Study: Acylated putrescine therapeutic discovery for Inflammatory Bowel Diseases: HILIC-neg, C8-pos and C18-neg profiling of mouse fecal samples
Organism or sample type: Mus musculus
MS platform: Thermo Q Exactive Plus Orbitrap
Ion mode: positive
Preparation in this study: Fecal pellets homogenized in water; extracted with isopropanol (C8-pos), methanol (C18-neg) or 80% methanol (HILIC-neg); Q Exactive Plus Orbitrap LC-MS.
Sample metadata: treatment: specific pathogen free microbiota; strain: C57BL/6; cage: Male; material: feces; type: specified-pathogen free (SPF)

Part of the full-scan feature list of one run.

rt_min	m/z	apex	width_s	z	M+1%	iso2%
8.72	648.554	2.1e5	3	1	49	-
8.72	707.558	3.1e5	3	1	48	-
8.72	698.015	2.8e5	6	-	-	-
8.72	803.564	2.5e5	4	1	63	-
8.73	383.367	1.2e6	6	1	31	-
8.73	639.729	7.3e5	8	-	-	-
8.73	798.932	5.3e5	9	-	-	-
8.73	735.538	5.2e5	5	1	39	-
8.73	687.510	4.0e5	8	-	-	-
8.73	846.626	3.8e5	8	3	125	-
8.73	558.488	3.5e5	4	1	42	-
8.73	687.008	2.9e5	7	-	-	-
8.73	847.630	2.4e5	7	-	-	-
8.73	612.533	2.2e5	3	1	32	-
8.73	799.266	2.2e5	8	-	-	-
8.73	599.407	5.4e5	5	1	42	-
8.73	628.973	5.2e5	9	-	-	-
8.73	564.535	3.3e5	7	1	47	-
8.73	753.549	3.2e5	5	1	48	-
8.74	639.478	6.0e5	8	-	-	-
8.74	687.761	2.3e5	7	-	-	-
8.74	613.424	3.7e5	4	-	-	-
8.74	731.608	3.6e5	4	1	51	-
8.74	698.517	3.1e5	7	-	-	-
8.75	526.519	4.4e5	5	1	35	-
8.75	608.468	4.3e5	4	1	43	-
8.75	847.295	3.7e5	9	-	-	-
8.75	591.440	3.5e5	5	1	38	-
8.75	640.231	3.5e5	7	-	-	-
8.75	637.458	3.4e5	4	1	58	-
8.75	792.598	3.3e5	4	-	-	-
8.76	639.980	5.9e5	8	-	-	-
8.76	772.585	2.2e5	4	1	64	-
8.76	608.525	1.2e6	3	1	44	10
8.76	553.437	1.1e6	4	1	31	-
8.76	585.463	3.0e5	3	1	44	-
8.76	486.452	2.6e5	7	-	-	-
8.77	718.583	1.1e6	5	1	47	16
8.77	551.424	6.5e5	6	-	-	-
8.77	676.253	5.7e5	7	1	13	-
8.77	628.472	5.0e5	7	-	-	-
8.77	687.259	4.4e5	9	-	-	-
8.77	601.477	4.1e5	5	1	39	-
8.77	831.951	4.7e5	6	3	115	-
8.77	676.002	4.2e5	8	2	99	-
8.77	596.523	3.1e5	6	1	46	-
8.77	895.659	2.5e5	7	3	84	-
8.77	724.034	2.5e5	7	-	-	-
8.78	838.580	2.4e5	3	1	45	-
8.78	584.454	9.1e5	4	-	-	-
8.78	628.723	7.4e5	8	2	45	-
8.78	832.620	4.1e5	8	-	-	-
8.78	676.754	3.2e5	6	-	-	-
8.78	880.650	2.2e5	6	-	-	-
8.79	617.716	1.0e6	9	-	-	-
8.79	617.466	7.4e5	9	1	23	-
8.79	664.996	4.2e5	7	-	-	-
8.79	818.278	4.2e5	8	-	-	-
8.79	723.782	2.4e5	6	-	-	-
8.80	665.246	6.6e5	7	2	43	-
8.80	832.954	2.3e5	7	-	-	-
8.81	618.218	4.3e5	8	-	-	-
8.81	880.983	2.9e5	7	-	-	-
8.81	702.624	9.9e5	5	1	49	13
8.81	709.537	8.5e5	5	1	48	16
8.81	817.276	6.6e5	9	3	134	-
8.81	665.497	4.5e5	7	-	-	-
8.81	712.775	3.2e5	7	-	-	-
8.81	579.534	2.9e5	6	-	-	-
8.82	617.967	7.8e5	9	-	-	-
8.82	881.318	2.3e5	7	-	-	-
8.82	665.532	6.5e5	6	-	-	-
8.82	763.594	2.7e5	5	-	-	-
8.82	713.026	2.6e5	5	-	-	-
8.82	796.625	2.2e5	3	1	44	-
8.82	782.566	6.5e5	4	1	51	-
8.82	654.490	4.6e5	8	-	-	-
8.82	476.446	2.4e5	4	1	38	-
8.83	654.741	2.7e5	4	-	-	-
8.83	718.537	2.9e5	4	-	-	-
8.84	654.239	7.0e5	7	-	-	-
8.84	766.574	5.3e5	4	1	51	-
8.84	701.517	3.1e5	4	2	85	-
8.84	666.535	2.9e5	7	-	-	-
8.84	866.642	2.4e5	7	3	85	-
8.85	701.769	3.0e5	7	-	-	-
8.85	691.014	4.3e5	6	-	-	-
8.85	865.973	2.9e5	7	3	136	-
8.86	810.601	3.3e5	6	-	-	-
8.86	690.512	3.0e5	4	-	-	-
8.86	617.513	1.1e6	3	1	41	10
8.86	337.273	8.1e5	4	1	23	-
8.86	675.567	5.8e5	4	-	-	-
8.86	642.982	4.6e5	9	2	93	-
8.86	761.553	3.5e5	5	1	49	-
8.86	580.531	2.3e5	3	1	41	-
8.86	599.502	4.7e5	4	1	45	-
8.86	566.551	4.6e5	3	1	49	-
8.86	676.567	4.4e5	3	1	25	-
8.86	756.597	2.7e5	3	1	55	-
8.87	653.989	4.8e5	8	-	-	-
8.87	680.007	3.4e5	10	-	-	-
8.88	650.567	1.2e6	4	1	38	8
8.88	629.591	8.3e5	3	-	-	-
8.88	643.232	5.9e5	8	2	51	-
8.88	837.627	3.1e5	6	-	-	-
8.88	660.577	2.7e5	6	-	-	-
8.88	680.257	2.4e5	6	-	-	-
8.88	632.227	8.4e5	8	1	9	-
8.88	774.607	4.9e5	5	1	55	18
8.88	864.595	4.4e5	5	1	57	-
8.88	514.519	4.3e5	4	1	36	-
8.88	690.763	4.1e5	6	-	-	-
8.88	851.298	2.8e5	7	3	144	-
8.88	588.532	2.5e5	4	1	44	-
8.89	836.624	4.3e5	7	3	144	-
8.89	733.537	3.4e5	4	1	55	-
8.89	727.286	2.2e5	6	-	-	-
8.90	794.611	9.4e5	4	1	52	-
8.90	779.563	9.2e5	5	1	43	20
8.90	772.629	7.2e5	4	1	39	-
8.90	423.398	4.4e5	4	1	40	-
8.90	850.803	3.0e5	5	3	83	-
8.90	842.671	8.5e5	3	1	58	17
8.90	679.505	3.0e5	6	-	-	-
8.90	584.524	2.1e5	4	-	-	-
8.90	864.653	8.9e5	3	1	53	16
8.90	631.976	6.4e5	9	-	-	-
8.91	837.292	4.6e5	9	-	-	-
8.91	482.493	2.3e5	10	-	-	-
8.91	669.001	3.9e5	7	-	-	-
8.92	744.597	3.2e5	6	1	48	-
8.92	537.487	3.1e5	7	1	30	-
8.92	814.505	2.8e5	6	1	48	-
8.93	749.553	6.4e5	6	1	69	-
8.93	679.756	4.4e5	7	-	-	-
8.93	826.637	3.2e5	3	1	53	17
8.93	804.655	3.0e5	3	1	43	-
8.93	339.289	2.2e5	7	-	-	-
8.93	850.469	2.1e5	5	-	-	-
8.94	668.750	5.1e5	8	2	42	-
8.94	632.728	4.0e5	7	-	-	-
8.94	716.280	2.2e5	6	-	-	-
8.94	763.568	2.1e5	4	1	61	-
8.95	572.525	9.9e5	4	1	40	10
8.95	613.422	7.5e5	5	1	41	11
8.95	608.561	3.3e5	4	1	50	-
8.95	586.540	2.6e5	5	-	-	-
8.95	870.980	2.2e5	7	3	84	-
8.95	602.426	7.4e5	6	1	22	-
8.95	630.543	5.9e5	4	1	45	10
8.95	668.499	3.3e5	8	1	35	-
8.95	385.382	2.9e5	6	-	-	-
8.96	714.624	6.3e5	5	1	44	11
8.96	705.274	2.5e5	6	2	59	-
8.96	554.551	7.7e5	4	1	38	8
8.96	610.483	4.4e5	4	1	43	-
8.96	657.994	4.0e5	7	-	-	-
8.97	705.524	2.5e5	9	-	-	-
8.97	545.490	1.1e6	4	1	36	8
8.97	505.498	9.8e5	4	1	37	7
8.97	676.585	3.8e5	4	1	63	-
8.97	654.603	3.3e5	5	1	42	-
8.98	657.743	3.9e5	9	2	52	-
8.98	657.493	3.0e5	7	1	41	-
8.98	808.582	3.9e5	4	1	44	-
8.98	855.970	2.8e5	9	3	142	-
8.98	563.503	2.7e5	4	1	40	-
8.99	744.554	2.6e5	4	-	-	-
8.99	718.573	2.4e5	4	-	-	-
9.00	590.549	3.3e5	4	1	39	-
9.01	810.600	1.1e6	4	1	55	-
9.01	646.988	6.3e5	7	-	-	-
9.01	568.566	3.3e5	4	-	-	-
9.01	694.267	2.9e5	6	-	-	-
9.01	646.737	6.5e5	8	2	47	-
9.02	683.261	3.3e5	7	2	52	-
9.02	614.552	3.2e5	8	-	-	-
9.02	683.010	2.2e5	5	2	130	-
9.03	738.557	1.2e6	4	1	31	-
9.03	707.579	6.5e5	5	1	57	-
9.03	646.486	4.8e5	8	-	-	-
9.03	672.003	2.3e5	8	1	41	-
9.04	732.598	1.3e6	4	1	44	17
9.04	575.502	7.1e5	4	1	39	-
9.04	651.567	2.4e5	3	1	53	-
9.04	856.639	3.2e5	8	-	-	-
9.04	566.551	2.6e5	4	-	-	-
9.05	337.273	4.4e5	3	1	25	-
9.05	672.504	3.5e5	6	-	-	-
9.05	812.835	3.6e5	5	3	152	-
9.05	550.217	2.2e5	3	1	48	-
9.06	634.573	5.6e5	4	-	-	-
9.06	612.592	7.2e5	4	1	42	10
9.07	983.875	7.8e5	3	1	69	29
9.07	495.417	9.1e5	3	-	-	-
9.07	504.477	4.5e5	3	1	38	-
9.07	635.577	2.3e5	4	-	-	-
9.08	672.254	2.7e5	8	-	-	-
9.08	496.420	3.3e5	4	1	20	-
9.09	708.777	2.2e5	6	-	-	-
9.09	565.566	7.8e5	5	1	44	-
9.10	632.558	1.3e6	4	1	45	-
9.10	660.996	3.8e5	8	1	39	-
9.10	661.247	4.9e5	9	2	48	-
9.11	610.576	1.3e6	4	1	41	-
9.11	642.603	5.6e5	4	1	45	16
9.11	664.584	4.5e5	4	1	41	-
9.11	686.764	2.1e5	7	-	-	-
9.11	695.578	2.9e5	3	1	42	-
9.11	603.495	2.8e5	5	1	43	-
9.12	702.543	6.3e5	4	1	40	16
9.12	746.605	6.2e5	5	1	50	-
9.12	399.398	4.7e5	5	1	31	-
9.12	828.520	4.0e5	4	1	58	-
9.12	547.469	3.8e5	5	1	28	-
9.12	661.498	3.6e5	9	-	-	-
9.12	697.770	2.6e5	5	-	-	-
9.12	592.448	2.5e5	3	-	-	-
9.12	674.571	2.5e5	4	1	53	-
9.12	598.540	2.4e5	5	-	-	-
9.12	744.590	4.4e5	4	1	54	-
9.12	531.477	2.4e5	4	1	42	-
9.13	419.351	3.4e5	4	1	32	-
9.13	762.600	6.4e5	4	1	51	12
9.13	813.619	3.7e5	5	1	26	-
9.13	569.433	3.2e5	3	1	45	-
9.13	687.015	3.1e5	3	-	-	-
9.13	589.531	2.9e5	3	1	42	-
9.14	475.414	8.9e5	4	1	36	-
9.14	526.556	4.0e5	4	1	40	-
9.15	812.615	7.6e5	5	-	-	-
9.15	656.618	6.5e5	4	1	41	-
9.15	509.529	6.6e5	3	1	35	8
9.15	578.530	4.9e5	5	1	55	16
9.15	902.623	2.7e5	3	-	-	-
9.15	624.498	2.9e5	6	1	42	-
9.15	677.585	2.6e5	4	1	46	-
9.16	601.518	5.8e5	5	1	56	12
9.16	657.485	1.3e6	4	1	48	-
9.17	339.289	5.2e5	3	1	24	-
9.17	676.584	3.3e5	4	-	-	-
9.17	654.603	6.4e5	4	1	44	-
9.17	619.528	3.8e5	3	1	52	-
9.17	337.273	3.8e5	4	1	23	-
9.17	676.009	3.5e5	6	-	-	-
9.17	607.390	2.4e5	3	-	-	-
9.18	794.589	2.4e5	4	1	47	-
9.18	777.564	2.2e5	3	1	41	-
9.18	895.333	2.1e5	3	-	-	-
9.18	668.619	4.0e5	4	1	43	17
9.18	708.509	3.5e5	4	1	52	-
9.18	644.521	2.8e5	4	-	-	-
9.19	701.409	7.7e5	5	1	42	17
9.19	1000.787	4.3e5	5	1	75	35
9.19	675.758	4.1e5	8	-	-	-
9.19	736.542	3.6e5	5	-	-	-
9.19	762.558	3.3e5	4	-	-	-
9.19	898.518	3.0e5	4	1	46	-
9.19	730.632	3.0e5	3	1	63	-
9.19	439.356	2.3e5	3	-	-	-
9.19	695.597	2.3e5	3	1	59	-
9.19	713.607	2.9e5	4	1	55	-
9.19	683.637	2.8e5	4	-	-	-
9.19	537.523	2.1e5	3	-	-	-
9.20	735.589	4.5e5	5	1	49	19
9.20	928.640	2.3e5	3	1	56	-
9.21	950.206	5.1e5	3	-	-	-
9.21	949.538	3.0e5	3	-	-	-
9.21	314.277	2.8e5	15	-	-	-
9.21	955.547	2.5e5	3	3	88	-
9.21	600.556	7.2e5	5	1	43	-
9.21	846.693	6.6e5	4	-	-	-
9.21	682.634	5.2e5	4	-	-	-
9.21	554.551	4.6e5	6	1	38	-
9.22	716.640	1.2e6	4	1	44	-
9.22	868.675	5.6e5	4	1	29	-
9.22	950.540	3.9e5	3	-	-	-
9.22	607.470	3.2e5	6	1	33	-
9.22	949.872	5.2e5	4	1	40	-
9.23	751.569	6.5e5	5	1	50	-
9.23	690.519	2.2e5	10	-	-	-
9.24	702.600	6.7e5	4	1	44	13
9.24	680.619	6.1e5	4	1	44	-
9.24	674.514	5.9e5	4	1	49	-
9.26	802.676	1.2e6	4	1	51	17
9.26	693.563	1.2e6	5	-	-	-
9.26	688.608	3.4e5	7	1	42	-
9.26	664.623	2.9e5	3	1	46	-
9.26	686.605	2.9e5	3	1	44	-
9.27	746.569	2.6e5	3	1	56	-
9.27	690.268	2.2e5	9	-	-	-
9.27	612.593	2.2e5	3	1	37	-
9.27	789.620	6.8e5	5	1	29	8
9.27	648.590	2.7e5	3	1	45	-
9.28	626.608	2.9e5	5	1	50	-
9.28	752.558	2.2e5	3	1	31	-
9.28	789.584	5.6e5	5	1	51	15
9.28	761.605	4.6e5	3	1	54	19
9.28	756.650	2.6e5	3	1	53	-
9.29	784.630	2.8e5	5	1	44	-
9.29	668.655	2.4e5	5	-	-	-
9.29	820.605	3.1e5	6	1	51	-
9.30	561.485	6.4e5	4	1	41	-
9.30	429.409	2.1e5	5	1	29	-
9.31	694.569	5.9e5	7	1	33	-
9.31	850.674	3.0e5	3	-	-	-
9.31	616.564	2.8e5	4	-	-	-
9.32	817.612	4.2e5	4	-	-	-
9.34	658.625	9.0e5	4	-	-	-
9.34	594.582	4.2e5	4	1	44	-
9.34	542.551	2.7e5	3	1	38	-
9.34	818.616	2.7e5	3	-	-	-
9.34	633.485	7.1e5	3	1	38	13
9.34	577.518	6.3e5	4	-	-	-
9.35	747.611	4.8e5	4	1	47	14
9.35	800.660	5.1e5	3	1	59	-
9.35	339.289	4.8e5	4	1	24	-
9.35	638.608	2.8e5	4	1	41	-
9.35	624.592	2.2e5	5	1	41	-
9.35	428.425	7.8e5	3	1	30	-
9.35	822.643	6.8e5	3	1	50	-
9.35	670.634	5.0e5	3	1	45	13
9.36	411.398	4.5e5	4	1	35	-
9.36	805.679	2.3e5	3	1	59	-
9.37	545.509	7.9e5	3	1	42	12
9.37	601.475	2.3e5	4	1	47	-
9.37	636.592	2.2e5	4	-	-	-
9.37	594.562	6.6e5	3	1	41	13
9.37	464.482	4.0e5	3	1	32	-
9.38	598.559	7.4e5	4	1	45	41
9.38	720.589	3.9e5	4	-	-	-
9.39	811.668	3.0e5	4	1	56	16
9.39	668.619	2.9e5	5	-	-	-
9.39	552.514	2.8e5	3	-	-	-
9.39	683.598	2.2e5	6	1	42	-
9.39	700.645	3.7e5	3	1	46	-
9.39	722.627	2.7e5	4	1	51	-
9.39	599.500	2.4e5	5	1	36	-
9.39	685.643	2.3e5	3	-	-	-
9.40	620.597	4.0e5	3	1	44	-
9.40	551.539	9.7e5	4	1	38	9
9.40	492.477	7.8e5	4	1	34	7
9.40	831.695	2.6e5	4	-	-	-
9.41	573.522	4.1e5	4	1	38	-
9.41	582.581	3.7e5	4	1	39	-
9.41	533.529	3.6e5	4	1	43	-
9.41	642.584	7.3e5	9	1	52	13
9.41	497.433	3.1e5	4	1	32	-
9.42	605.511	2.5e5	6	1	41	-
9.42	949.883	2.1e5	3	-	-	-
9.42	747.574	2.4e5	4	1	60	-
9.43	578.529	4.4e5	6	1	52	-
9.43	596.597	5.6e5	5	1	40	10
9.43	866.669	5.0e5	3	1	47	-
9.43	844.687	3.6e5	4	1	66	-
9.44	618.579	4.5e5	4	1	39	-
9.45	765.584	5.3e5	4	1	56	-
9.45	603.533	3.3e5	5	1	45	-
9.45	760.629	2.3e5	3	-	-	-
9.46	339.289	3.8e5	4	1	19	-
9.46	545.508	8.6e5	4	1	50	12
9.47	585.500	1.2e6	4	1	46	-
9.47	838.673	9.7e5	3	1	44	15
9.47	652.587	9.6e5	4	1	44	11
9.48	659.501	8.6e5	4	1	41	15
9.48	816.692	6.7e5	3	1	52	18
9.48	594.582	4.2e5	4	1	49	-
9.49	824.658	3.4e5	4	1	53	14
9.49	536.428	2.2e5	4	1	47	-
9.52	593.598	4.2e5	4	1	33	11
9.52	668.595	3.3e5	4	1	44	-
9.52	708.590	2.6e5	3	1	53	-
9.52	646.613	2.4e5	4	1	46	-
9.53	279.231	3.3e5	6	1	19	-
9.54	660.590	8.7e5	4	1	52	-
9.54	638.608	7.8e5	5	1	42	-
9.54	620.597	3.7e5	4	-	-	-
9.54	628.551	2.7e5	5	1	43	-
9.55	575.501	6.1e5	3	1	37	-
9.55	730.574	2.3e5	4	-	-	-
9.55	666.639	1.3e6	4	1	46	11
9.55	688.621	9.8e5	4	1	49	12
9.55	792.603	4.8e5	5	-	-	-
9.55	685.652	2.6e5	5	-	-	-
9.55	836.659	2.3e5	4	1	55	-
9.55	570.545	2.2e5	3	1	31	-
9.56	791.600	9.8e5	5	-	-	-
9.56	684.647	5.5e5	5	-	-	-
9.56	786.645	4.1e5	5	1	46	-
9.58	669.542	5.9e5	4	1	52	14
9.58	664.587	4.7e5	4	1	48	-
9.58	718.632	3.7e5	4	1	48	-
9.58	857.604	2.3e5	4	1	61	23
9.58	793.612	2.2e5	5	1	41	-
9.58	537.560	2.2e5	4	1	52	-
9.59	696.650	4.1e5	4	1	56	15
9.60	679.430	4.6e5	3	-	-	-
9.60	686.606	2.4e5	4	1	49	-
9.60	628.587	1.0e6	5	1	43	-
